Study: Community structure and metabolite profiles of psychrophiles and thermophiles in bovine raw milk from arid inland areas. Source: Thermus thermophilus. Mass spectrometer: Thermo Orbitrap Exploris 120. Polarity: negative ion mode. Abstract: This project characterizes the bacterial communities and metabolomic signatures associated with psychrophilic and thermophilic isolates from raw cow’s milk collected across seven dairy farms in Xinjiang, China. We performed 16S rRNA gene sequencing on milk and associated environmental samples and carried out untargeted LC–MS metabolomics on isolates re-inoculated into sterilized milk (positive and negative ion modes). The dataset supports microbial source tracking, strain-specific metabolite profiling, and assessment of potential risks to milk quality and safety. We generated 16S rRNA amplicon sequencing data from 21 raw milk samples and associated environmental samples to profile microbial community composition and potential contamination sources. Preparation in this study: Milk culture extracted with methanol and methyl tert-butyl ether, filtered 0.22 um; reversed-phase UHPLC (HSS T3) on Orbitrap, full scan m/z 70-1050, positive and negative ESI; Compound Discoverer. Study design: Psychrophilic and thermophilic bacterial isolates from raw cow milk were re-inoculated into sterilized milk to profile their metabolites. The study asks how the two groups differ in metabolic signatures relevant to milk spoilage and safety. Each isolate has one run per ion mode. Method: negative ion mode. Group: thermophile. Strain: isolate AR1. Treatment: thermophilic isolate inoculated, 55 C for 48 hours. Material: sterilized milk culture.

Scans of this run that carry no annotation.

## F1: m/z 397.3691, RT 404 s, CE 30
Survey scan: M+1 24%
strong (>30%): 397.3701
weak (<5%): 351.3640 387.8924

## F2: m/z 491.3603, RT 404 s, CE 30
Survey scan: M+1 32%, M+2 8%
strong (>30%): 433.2641
medium (5-30%): 434.2659
weak (<5%): 445.3515

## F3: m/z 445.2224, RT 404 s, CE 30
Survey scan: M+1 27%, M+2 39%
strong (>30%): 305.9926 383.6707 401.4147

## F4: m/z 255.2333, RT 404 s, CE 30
strong (>30%): 255.2334
weak (<5%): 209.0530

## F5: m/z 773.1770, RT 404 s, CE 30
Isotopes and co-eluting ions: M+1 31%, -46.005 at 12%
strong (>30%): 116.9288 281.2490
medium (5-30%): 168.0437 196.8951 277.2187 282.2522 283.2651 309.2804 507.1033 640.9969

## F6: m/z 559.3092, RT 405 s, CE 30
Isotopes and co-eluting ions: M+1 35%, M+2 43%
strong (>30%): 391.2357
medium (5-30%): 85.0517 110.8420 304.1316

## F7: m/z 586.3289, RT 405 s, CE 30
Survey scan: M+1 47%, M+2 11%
strong (>30%): 61.9885
medium (5-30%): 159.0862 255.2345 419.0515 461.1001 541.2520
weak (<5%): 66.0681 91.0199 253.1819 581.2505

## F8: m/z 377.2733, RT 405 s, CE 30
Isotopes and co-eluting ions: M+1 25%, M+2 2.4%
strong (>30%): 64.1155 114.4996 144.6915 162.1311 252.4528 284.6278 372.4364

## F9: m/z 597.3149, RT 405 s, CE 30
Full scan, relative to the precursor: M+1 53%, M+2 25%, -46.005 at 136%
strong (>30%): 551.3083
medium (5-30%): 419.0560 419.2658 463.2794 464.2802 465.2740 469.2101 506.3229 507.3183 552.3128

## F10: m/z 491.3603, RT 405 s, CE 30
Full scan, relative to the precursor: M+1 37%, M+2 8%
strong (>30%): 434.2661 435.2634
medium (5-30%): 436.2651
weak (<5%): 185.1613 247.0604

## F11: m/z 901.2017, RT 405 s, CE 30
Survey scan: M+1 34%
strong (>30%): 100.0841 116.9289 515.0903 529.3943 535.0953 555.1012 575.1087 595.1141 615.1210 675.1434

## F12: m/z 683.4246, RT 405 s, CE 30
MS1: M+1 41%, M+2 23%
strong (>30%): 505.3213
medium (5-30%): 383.3535 426.3959 506.3249
weak (<5%): 255.2342 267.2332 337.3504 382.3725 427.3966 438.3981

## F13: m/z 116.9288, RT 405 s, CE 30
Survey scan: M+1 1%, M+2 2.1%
strong (>30%): 116.9288
weak (<5%): 99.9260

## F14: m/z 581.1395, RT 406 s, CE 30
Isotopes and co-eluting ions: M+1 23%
strong (>30%): 194.7780 254.2204 279.8485 534.1395 535.1371

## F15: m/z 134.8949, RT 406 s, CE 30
strong (>30%): 134.8950
weak (<5%): 134.0478 134.8680 134.9164 134.9219 134.9394

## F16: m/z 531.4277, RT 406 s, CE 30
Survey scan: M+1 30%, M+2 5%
strong (>30%): 103.0154 199.1705 244.8324 259.8199 260.8259 396.1964 513.1722
medium (5-30%): 102.0401 340.9317 527.8515

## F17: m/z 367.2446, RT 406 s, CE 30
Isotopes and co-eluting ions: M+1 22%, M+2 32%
strong (>30%): 63.9721 121.9305 144.9119 313.3756 349.1706 349.2755

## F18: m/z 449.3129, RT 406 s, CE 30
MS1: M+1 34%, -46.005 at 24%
strong (>30%): 95.9313 108.1469 175.0219 215.7631 269.0351 270.0357 271.0318 309.1689 395.2287 449.3133

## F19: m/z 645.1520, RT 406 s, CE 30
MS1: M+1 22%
strong (>30%): 512.1695 627.5222
medium (5-30%): 152.9963 255.2347 399.0815 511.1649 513.1686
weak (<5%): 343.2409 479.1122 619.9641

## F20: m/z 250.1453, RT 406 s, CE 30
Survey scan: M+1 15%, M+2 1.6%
strong (>30%): 250.1452
weak (<5%): 250.0551 250.0774 250.0907 250.1996 250.2132

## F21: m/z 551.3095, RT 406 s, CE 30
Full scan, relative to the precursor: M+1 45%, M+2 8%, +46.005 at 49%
strong (>30%): 551.3094
medium (5-30%): 237.0962 264.0836 394.2186 395.2270 493.2307
weak (<5%): 239.1104 265.0906 322.0875 377.2171

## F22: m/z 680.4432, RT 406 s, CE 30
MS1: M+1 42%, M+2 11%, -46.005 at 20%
strong (>30%): 680.4443
medium (5-30%): 383.3535 426.3975 438.3952
weak (<5%): 241.2186 265.2187 337.3499 367.2993 382.3682 424.3820

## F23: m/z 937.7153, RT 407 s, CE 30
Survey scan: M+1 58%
strong (>30%): 116.9289 279.2331 526.1868 541.2099
medium (5-30%): 100.9339 255.2336 280.2369 627.2498 749.4583 937.7172

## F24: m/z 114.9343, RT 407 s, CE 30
strong (>30%): 114.9344
weak (<5%): 97.9316

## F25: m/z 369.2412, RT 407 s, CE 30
strong (>30%): 168.9898 323.1558 323.3311
medium (5-30%): 76.9622 135.9842 141.9987 163.9125 209.0682 283.9259 290.7869

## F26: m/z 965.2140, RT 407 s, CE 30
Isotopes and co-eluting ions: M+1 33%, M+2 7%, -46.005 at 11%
strong (>30%): 539.0917 559.0995 579.1008 599.1068 619.1129 639.1210 659.1254 679.1340 719.1473 739.1487

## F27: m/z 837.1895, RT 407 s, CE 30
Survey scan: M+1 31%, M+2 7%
strong (>30%): 116.9291 241.0118 255.2339 283.2643 471.0872 491.0878 551.1075 631.1370 818.3225 819.3202

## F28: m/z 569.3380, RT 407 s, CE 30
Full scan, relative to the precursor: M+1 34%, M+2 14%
strong (>30%): 391.2348
medium (5-30%): 392.2373
weak (<5%): 505.3218 523.3326

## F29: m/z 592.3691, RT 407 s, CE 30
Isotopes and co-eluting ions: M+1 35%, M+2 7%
strong (>30%): 394.2191 395.2264 462.2331 551.3427
medium (5-30%): 237.0958 264.0825 322.0891 332.0968 377.2190 558.3792

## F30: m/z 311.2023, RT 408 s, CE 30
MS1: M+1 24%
strong (>30%): 149.0976 311.2032

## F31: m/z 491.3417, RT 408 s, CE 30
strong (>30%): 433.2643
medium (5-30%): 434.2653
weak (<5%): 96.9603 445.3512

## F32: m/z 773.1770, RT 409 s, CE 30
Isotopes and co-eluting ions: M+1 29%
strong (>30%): 116.9288 281.2492
medium (5-30%): 168.0438 178.8852 196.8953 277.2174 282.2523 283.2654 309.2810 640.9996

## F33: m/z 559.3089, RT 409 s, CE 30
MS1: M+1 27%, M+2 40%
strong (>30%): 391.2349
medium (5-30%): 70.0720 98.1203 255.2334 414.6830

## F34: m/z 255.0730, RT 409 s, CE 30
strong (>30%): 51.9465 87.3479 108.7008 132.3907 154.5191 166.5229 184.2924

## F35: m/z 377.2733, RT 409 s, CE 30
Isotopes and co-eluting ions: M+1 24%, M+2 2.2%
strong (>30%): 101.8598 122.9272 206.1998 210.0021 272.9416 315.0573

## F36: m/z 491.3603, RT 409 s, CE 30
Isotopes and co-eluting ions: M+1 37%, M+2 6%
strong (>30%): 433.2641
medium (5-30%): 434.2657
weak (<5%): 96.9603 175.1175 331.2672 445.3554

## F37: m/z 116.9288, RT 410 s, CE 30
strong (>30%): 116.9289
weak (<5%): 99.9260

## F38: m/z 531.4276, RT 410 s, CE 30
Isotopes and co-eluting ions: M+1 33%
strong (>30%): 199.1704 244.8305 341.2169 396.1974 465.6727 513.1669
medium (5-30%): 112.0964 142.8697 167.0308 385.4702

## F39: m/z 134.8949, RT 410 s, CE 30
strong (>30%): 134.8950
medium (5-30%): 134.8674
weak (<5%): 134.0475 134.9384

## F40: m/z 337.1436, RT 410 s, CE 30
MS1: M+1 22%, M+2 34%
strong (>30%): 163.1518 193.8339 210.1804

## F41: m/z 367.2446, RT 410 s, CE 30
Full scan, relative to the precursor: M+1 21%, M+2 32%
strong (>30%): 77.8921 143.0648 149.1716 197.1910 349.2757

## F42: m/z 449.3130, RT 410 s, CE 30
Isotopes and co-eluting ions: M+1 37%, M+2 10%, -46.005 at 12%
strong (>30%): 159.0865 271.0326 391.2160 449.3139
medium (5-30%): 73.8998

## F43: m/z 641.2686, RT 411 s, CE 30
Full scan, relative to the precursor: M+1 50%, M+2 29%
strong (>30%): 116.9288 463.2748 505.3217
medium (5-30%): 464.2777 469.2146 470.2174 471.2125 506.3206 507.3251 508.3268

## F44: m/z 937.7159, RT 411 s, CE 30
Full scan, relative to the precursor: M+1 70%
strong (>30%): 116.9287 279.2332 526.1851 541.2084
medium (5-30%): 255.2329 280.2385 281.2486 540.2002 627.2557 749.4567

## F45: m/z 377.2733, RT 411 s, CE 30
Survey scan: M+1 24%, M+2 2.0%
strong (>30%): 61.4774 66.2095 123.1533 135.7754 352.1070

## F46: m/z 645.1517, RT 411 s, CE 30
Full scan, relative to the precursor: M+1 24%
strong (>30%): 512.1696 627.5226
medium (5-30%): 152.9964 255.2343 511.1704 513.1688
weak (<5%): 78.9588 116.9286 212.2522 359.0703

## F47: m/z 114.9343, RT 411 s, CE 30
strong (>30%): 114.9344
weak (<5%): 71.0141 97.9315

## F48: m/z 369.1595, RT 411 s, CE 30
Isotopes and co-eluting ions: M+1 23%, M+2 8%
strong (>30%): 168.9896 209.0675 323.1540 323.3331
medium (5-30%): 85.9408 96.0106 351.2874

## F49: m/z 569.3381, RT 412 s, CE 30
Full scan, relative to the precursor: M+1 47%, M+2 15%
strong (>30%): 391.2348
medium (5-30%): 392.2372
weak (<5%): 505.3216 523.3325

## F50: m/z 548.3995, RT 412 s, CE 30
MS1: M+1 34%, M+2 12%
strong (>30%): 548.4003
medium (5-30%): 487.3836
weak (<5%): 60.9346 96.9603 152.9957 241.2174 255.2303 488.3869 505.3942 512.1702

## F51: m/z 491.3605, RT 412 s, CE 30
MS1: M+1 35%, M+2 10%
strong (>30%): 434.2662 435.2640
medium (5-30%): 96.9607 433.2652 436.2649
weak (<5%): 109.9187 122.9949 153.1190 219.0302 353.3582

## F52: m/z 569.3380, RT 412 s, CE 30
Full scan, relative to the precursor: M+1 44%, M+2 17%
strong (>30%): 391.2350 392.2368 393.2352
medium (5-30%): 394.2378
weak (<5%): 220.1671 342.7050 506.3270 507.3210 524.3362 525.3358

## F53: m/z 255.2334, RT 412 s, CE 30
strong (>30%): 255.2334
weak (<5%): 221.1967

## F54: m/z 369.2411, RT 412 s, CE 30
strong (>30%): 168.9896 209.0678 323.1559 323.3324

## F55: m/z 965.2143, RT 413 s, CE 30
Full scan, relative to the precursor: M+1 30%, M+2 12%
strong (>30%): 116.9289 559.0945 579.1058 599.1097 619.1183 639.1252 659.1248 679.1349 699.1461 719.1472

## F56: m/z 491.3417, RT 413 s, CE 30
strong (>30%): 433.2640
medium (5-30%): 434.2662
weak (<5%): 331.2683 445.3539

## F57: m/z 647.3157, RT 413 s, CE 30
strong (>30%): 255.2333
medium (5-30%): 78.9593 152.9961 346.9194 388.9672 409.2342 469.2113 583.3017 628.5239 629.5247

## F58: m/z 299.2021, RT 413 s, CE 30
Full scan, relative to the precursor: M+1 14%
strong (>30%): 299.2022
weak (<5%): 282.9936

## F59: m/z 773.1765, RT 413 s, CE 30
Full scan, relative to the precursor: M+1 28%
strong (>30%): 116.9288 281.2491
medium (5-30%): 178.8848 196.8955 277.2180 282.2533 283.2643 309.2798 640.9971
weak (<5%): 168.0438

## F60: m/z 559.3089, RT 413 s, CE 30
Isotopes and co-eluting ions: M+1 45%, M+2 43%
strong (>30%): 391.2354
medium (5-30%): 116.9289 175.0403 227.2019 255.2346 392.2382 523.3356
weak (<5%): 96.9608 225.1866 559.3008

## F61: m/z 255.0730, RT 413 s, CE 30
strong (>30%): 255.2333
weak (<5%): 254.2216 255.2035 255.2678

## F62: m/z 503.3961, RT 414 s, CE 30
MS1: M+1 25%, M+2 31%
strong (>30%): 257.2475 430.9236

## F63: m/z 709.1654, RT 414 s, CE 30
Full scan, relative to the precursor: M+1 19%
strong (>30%): 152.9966 241.2187 255.2336 279.2339 299.2017 388.9687 438.3738 541.2496 583.3011 662.6118

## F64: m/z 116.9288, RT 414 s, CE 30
strong (>30%): 116.9288
weak (<5%): 99.9260

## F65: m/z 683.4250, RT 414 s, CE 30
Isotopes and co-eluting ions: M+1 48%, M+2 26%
strong (>30%): 505.3217
medium (5-30%): 383.3525 506.3233
weak (<5%): 255.2344 337.3490 382.3688 384.3583 426.3950 427.3978 438.3976

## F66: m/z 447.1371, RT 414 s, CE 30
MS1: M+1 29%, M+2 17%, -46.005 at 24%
strong (>30%): 269.0345
medium (5-30%): 225.0094 269.0713 270.0356

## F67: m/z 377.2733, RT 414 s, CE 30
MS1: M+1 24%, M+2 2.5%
strong (>30%): 76.3786 76.4597 95.3821 195.3113 277.5500 295.0989

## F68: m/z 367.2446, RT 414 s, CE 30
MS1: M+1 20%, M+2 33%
strong (>30%): 349.1702
medium (5-30%): 309.1038 349.2232 350.1709
weak (<5%): 121.0871 149.1125 233.0015 312.1984

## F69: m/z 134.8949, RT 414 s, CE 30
strong (>30%): 134.8950
weak (<5%): 99.9263

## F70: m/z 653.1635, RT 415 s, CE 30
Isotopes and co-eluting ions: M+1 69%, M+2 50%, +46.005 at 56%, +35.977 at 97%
strong (>30%): 388.9679
medium (5-30%): 389.9689 503.0539
weak (<5%): 309.3165 355.3228 381.2793 398.3638 410.3639 503.1441 504.0559

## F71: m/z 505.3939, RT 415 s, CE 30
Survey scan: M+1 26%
strong (>30%): 505.3951
weak (<5%): 96.9606 279.2818 459.3289

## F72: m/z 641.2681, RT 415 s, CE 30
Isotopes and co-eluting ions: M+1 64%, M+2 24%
strong (>30%): 116.9287 463.2742 505.3215
medium (5-30%): 464.2777 470.2177 471.2153 506.3221 507.3210 508.3248 579.3412

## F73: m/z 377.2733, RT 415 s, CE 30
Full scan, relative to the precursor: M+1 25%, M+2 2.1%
strong (>30%): 108.0100 115.8907 137.9684 308.2081 309.3665

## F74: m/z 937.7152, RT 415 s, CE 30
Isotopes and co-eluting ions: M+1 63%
strong (>30%): 116.9288 279.2332 541.2106
medium (5-30%): 255.2346 280.2366 281.2494 526.1879 540.2084 627.2546 749.4606

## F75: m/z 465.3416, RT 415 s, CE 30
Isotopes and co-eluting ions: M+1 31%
strong (>30%): 465.3427
weak (<5%): 55.9361 199.0624 255.2358 409.0979

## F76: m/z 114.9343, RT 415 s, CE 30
strong (>30%): 114.9343
weak (<5%): 71.0141 97.9315

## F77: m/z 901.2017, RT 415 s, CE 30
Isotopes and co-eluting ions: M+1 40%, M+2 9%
strong (>30%): 96.9604 100.0841 114.9342 116.9290 255.2336 529.3948 750.4544
medium (5-30%): 535.0937 555.1007 768.4667

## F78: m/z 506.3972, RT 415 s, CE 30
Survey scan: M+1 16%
strong (>30%): 506.3974
weak (<5%): 96.9602 461.0999

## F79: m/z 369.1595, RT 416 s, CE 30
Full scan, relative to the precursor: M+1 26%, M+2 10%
strong (>30%): 168.9897 323.1555 323.3336
medium (5-30%): 202.9293

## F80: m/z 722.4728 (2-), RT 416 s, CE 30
strong (>30%): 279.2334
medium (5-30%): 152.9958 241.2169 253.2177 255.2332 256.2378 277.2177 280.2369 281.2489 415.2257

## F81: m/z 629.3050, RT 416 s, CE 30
strong (>30%): 461.0985 583.2994
medium (5-30%): 96.9603 297.2440 462.0985 584.3019
weak (<5%): 69.9420 451.2009 575.1827 576.1857

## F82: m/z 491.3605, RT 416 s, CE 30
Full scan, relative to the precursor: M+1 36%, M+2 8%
strong (>30%): 433.2641
medium (5-30%): 434.2666
weak (<5%): 235.1014 331.2716 433.1559 491.3534

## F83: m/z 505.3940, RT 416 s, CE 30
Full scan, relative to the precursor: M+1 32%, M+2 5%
strong (>30%): 96.9602 461.0984
medium (5-30%): 98.9559 462.0994

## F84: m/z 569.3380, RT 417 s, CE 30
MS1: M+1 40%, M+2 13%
strong (>30%): 391.2350 392.2370 393.2350
medium (5-30%): 394.2360 525.3312
weak (<5%): 391.1693 479.7841 506.3222 507.3210 524.3354

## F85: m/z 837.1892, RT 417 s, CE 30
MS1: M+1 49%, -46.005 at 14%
strong (>30%): 116.9290 241.0126 255.2344 269.2495 283.2646 722.2487 818.3228 819.3247
medium (5-30%): 152.9970 241.2178

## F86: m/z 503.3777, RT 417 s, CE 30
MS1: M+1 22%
strong (>30%): 503.3787
weak (<5%): 55.9320 96.9602 178.8897 191.2336

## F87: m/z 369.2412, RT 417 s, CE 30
strong (>30%): 168.9901 209.0669 229.0550 305.2081 323.1559 323.3315

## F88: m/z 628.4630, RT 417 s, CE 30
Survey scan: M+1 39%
strong (>30%): 583.2993 628.4628
medium (5-30%): 96.9604 461.0990
weak (<5%): 295.2657 297.2448 549.4062 575.1860 582.5538 606.3008

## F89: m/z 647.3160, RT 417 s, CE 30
strong (>30%): 255.2334
medium (5-30%): 78.9593 152.9961 346.9221 388.9684 391.2263 469.2127 583.3000 628.5247 629.5280

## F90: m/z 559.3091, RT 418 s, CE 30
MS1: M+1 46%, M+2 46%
strong (>30%): 227.2030 391.2340
medium (5-30%): 117.9528 149.0140 538.2339

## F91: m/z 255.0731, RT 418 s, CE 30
strong (>30%): 155.1765 159.8479

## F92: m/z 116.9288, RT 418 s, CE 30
strong (>30%): 116.9288
weak (<5%): 99.9260

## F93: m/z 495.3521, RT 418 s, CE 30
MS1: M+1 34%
strong (>30%): 495.3525
weak (<5%): 55.0402 96.9604 100.0960 129.1278 255.2355 436.2633 437.2650

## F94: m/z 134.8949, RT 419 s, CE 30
strong (>30%): 134.8950
weak (<5%): 102.9296

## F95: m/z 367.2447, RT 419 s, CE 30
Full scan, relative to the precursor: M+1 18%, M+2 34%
strong (>30%): 87.9695 150.9341 171.9150 258.0596 309.2159 349.1686

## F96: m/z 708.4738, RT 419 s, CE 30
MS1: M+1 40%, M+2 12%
strong (>30%): 708.4744
weak (<5%): 241.2184 255.2333 388.9666 389.9658 463.0950 541.2513 583.3010 655.3429 662.6112

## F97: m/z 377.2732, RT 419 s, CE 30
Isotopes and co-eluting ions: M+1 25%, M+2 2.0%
strong (>30%): 62.9720 108.9380 215.8890 312.7254

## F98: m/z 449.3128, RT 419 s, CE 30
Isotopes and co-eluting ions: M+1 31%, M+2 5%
strong (>30%): 81.0306 180.1991 236.9008 269.0346 271.0329 412.3480 432.2066

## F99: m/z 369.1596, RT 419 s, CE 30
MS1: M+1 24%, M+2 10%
strong (>30%): 323.3329
medium (5-30%): 61.8983 170.9831

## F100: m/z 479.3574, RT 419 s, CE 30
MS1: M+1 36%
strong (>30%): 479.3573
weak (<5%): 346.9199 388.9659

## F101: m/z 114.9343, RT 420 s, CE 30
strong (>30%): 114.9344
weak (<5%): 97.9317

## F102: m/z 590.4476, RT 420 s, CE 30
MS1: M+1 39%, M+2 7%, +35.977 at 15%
strong (>30%): 590.4466
weak (<5%): 350.2378

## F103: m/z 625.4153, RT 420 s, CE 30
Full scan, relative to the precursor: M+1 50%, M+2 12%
strong (>30%): 625.4156
weak (<5%): 353.1409 401.0269 567.2488

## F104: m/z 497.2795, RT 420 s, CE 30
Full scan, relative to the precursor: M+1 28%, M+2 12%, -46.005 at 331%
strong (>30%): 73.1018 100.9338 103.8733 159.1582

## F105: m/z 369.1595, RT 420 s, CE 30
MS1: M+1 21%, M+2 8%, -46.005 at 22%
strong (>30%): 102.0888 124.0626 149.9867 162.1982 284.0542 323.3337 351.0562

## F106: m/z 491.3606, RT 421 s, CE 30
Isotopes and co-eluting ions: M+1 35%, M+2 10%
strong (>30%): 433.2643
medium (5-30%): 434.2653
weak (<5%): 235.1040 331.2697 433.2052 445.3593

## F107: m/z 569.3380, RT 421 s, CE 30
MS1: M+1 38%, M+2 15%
strong (>30%): 391.2347
medium (5-30%): 392.2370
weak (<5%): 505.3206 523.3328

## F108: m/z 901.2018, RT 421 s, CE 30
strong (>30%): 96.9603 100.0841 114.9344 116.9289 529.3965 555.1022 750.4579
medium (5-30%): 255.2340 749.4553 768.4693

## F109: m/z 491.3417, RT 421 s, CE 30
strong (>30%): 433.2640
medium (5-30%): 434.2658
weak (<5%): 331.2670 445.3551

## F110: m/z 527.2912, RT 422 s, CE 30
strong (>30%): 391.2352
medium (5-30%): 116.9287 392.2387 394.2366 481.2886
weak (<5%): 391.1689 393.2346 398.3258 463.2748 465.2589

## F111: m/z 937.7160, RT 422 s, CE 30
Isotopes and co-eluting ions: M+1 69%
strong (>30%): 116.9288 279.2324 541.2097
medium (5-30%): 100.9338 280.2375 281.2493 526.1879 540.2042 627.2579 749.4588

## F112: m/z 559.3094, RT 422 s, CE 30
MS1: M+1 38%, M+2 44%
strong (>30%): 227.2042 391.2360
medium (5-30%): 75.9479 283.9814 339.8321 435.8871 487.6595

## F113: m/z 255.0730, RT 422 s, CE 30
strong (>30%): 94.0328 192.1836

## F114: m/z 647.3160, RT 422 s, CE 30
strong (>30%): 152.9962 255.2335 469.2121 628.5235
medium (5-30%): 78.9593 346.9202 388.9682 391.2267 583.2994 629.5231

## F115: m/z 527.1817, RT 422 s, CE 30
strong (>30%): 391.2350
medium (5-30%): 116.9288 392.2368 394.2385 465.2546 481.2851
weak (<5%): 391.1687 393.2357 421.4212 463.2801

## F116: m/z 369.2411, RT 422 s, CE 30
strong (>30%): 124.1120 168.9901 323.1577 323.3331 369.2465

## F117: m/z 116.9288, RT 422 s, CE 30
strong (>30%): 116.9289
weak (<5%): 99.9260

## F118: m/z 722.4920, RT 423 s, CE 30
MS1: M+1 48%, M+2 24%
strong (>30%): 722.4896
medium (5-30%): 279.2336
weak (<5%): 116.9290 152.9959 241.2173 253.2184 255.2333 256.2358 277.2181 280.2380
